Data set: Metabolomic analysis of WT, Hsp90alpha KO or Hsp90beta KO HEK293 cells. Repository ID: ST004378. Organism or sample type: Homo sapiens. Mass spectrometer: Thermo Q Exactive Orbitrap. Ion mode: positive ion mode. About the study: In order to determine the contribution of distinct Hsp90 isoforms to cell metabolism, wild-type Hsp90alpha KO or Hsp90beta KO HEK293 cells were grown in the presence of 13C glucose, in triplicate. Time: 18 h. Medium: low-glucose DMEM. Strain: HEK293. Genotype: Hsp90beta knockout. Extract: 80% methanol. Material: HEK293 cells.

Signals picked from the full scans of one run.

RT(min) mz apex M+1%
5.90 349.014 2.5e4 -
5.92 327.033 7.3e4 -
5.92 269.074 3.7e4 -
5.92 427.063 2.4e4 -
5.94 329.083 4.3e4 -
5.94 191.022 3.8e4 -
5.96 386.086 4.5e4 -
5.96 184.108 3.9e4 -
5.96 148.060 2.5e4 -
5.98 223.107 2.3e4 -
6.03 98.060 2.3e4 -
6.05 137.046 7.8e4 -
6.05 242.015 2.5e4 -
6.07 200.176 1.2e5 14
6.09 181.039 2.4e4 -
6.11 139.098 1.6e5 -
6.11 225.083 1.1e5 11
6.11 203.062 9.6e4 -
6.11 225.033 8.2e4 -
6.11 217.016 5.4e4 -
6.11 220.044 4.4e4 -
6.11 236.022 4.3e4 -
6.11 86.024 3.0e4 -
6.14 184.057 1.8e5 10
6.14 241.060 1.5e5 -
6.14 180.102 9.2e4 -
6.14 164.930 4.9e4 -
6.14 244.089 3.9e4 -
6.14 241.011 3.7e4 -
6.14 257.992 2.9e4 -
6.14 260.066 2.3e4 -
6.16 200.034 2.3e5 18
6.16 238.937 3.7e4 -
6.16 168.946 3.2e4 -
6.16 219.040 3.0e4 -
6.16 233.948 2.6e4 -
6.20 247.004 1.5e5 -
6.20 239.019 2.9e4 -
6.20 492.195 2.4e4 -
6.22 262.981 1.1e5 13
6.22 244.932 2.3e4 -
6.25 470.213 6.7e4 27
6.29 222.005 3.0e5 -
6.29 206.027 1.5e5 -
6.29 228.098 5.8e4 -
6.29 179.994 5.0e4 -
6.31 112.050 1.2e5 -
6.31 100.039 4.3e4 -
6.31 180.978 3.3e4 -
6.33 144.102 2.5e5 9
6.36 270.005 2.7e4 -
6.38 352.061 6.5e4 -
6.38 368.039 4.7e4 -
6.38 200.128 4.4e4 -
6.38 292.053 3.9e4 -
6.38 250.043 2.8e4 -
6.40 311.085 1.4e5 20
6.40 189.123 8.9e4 -
6.40 238.012 4.9e4 -
6.40 250.079 4.1e4 -
6.40 303.018 3.2e4 -
6.42 268.008 6.8e4 -
6.42 241.022 6.6e4 -
6.42 118.123 5.4e4 -
6.42 473.095 5.4e4 -
6.42 208.001 4.6e4 -
6.42 457.119 4.3e4 35
6.42 274.139 2.6e4 -
6.42 400.083 2.6e4 -
6.44 150.077 7.6e4 -
6.44 166.073 6.8e4 -
6.44 330.037 4.2e4 -
6.44 256.096 3.8e4 -
6.44 261.121 3.0e4 -
6.44 375.115 2.8e4 -
6.46 305.080 1.1e5 -
6.46 286.036 1.0e5 -
6.46 118.065 9.8e4 -
6.46 166.075 8.5e4 -
6.46 270.058 6.8e4 -
6.46 295.027 5.9e4 -
6.46 226.024 5.6e4 -
6.46 245.060 5.2e4 -
6.46 243.170 4.3e4 -
6.46 166.062 4.0e4 -
6.46 285.052 3.0e4 -
6.46 148.076 2.9e4 -
6.46 330.008 2.6e4 -
6.46 421.137 2.6e4 -
6.46 721.239 2.4e4 -
6.48 289.103 3.0e5 19
6.48 190.086 2.7e5 14
6.48 518.213 2.3e5 47
6.48 397.111 1.6e5 25
6.48 286.086 1.3e5 -
6.48 188.068 1.1e5 -
6.48 144.081 1.1e5 -
6.48 416.142 8.8e4 31
6.48 76.076 5.2e4 -
6.48 429.133 4.5e4 -
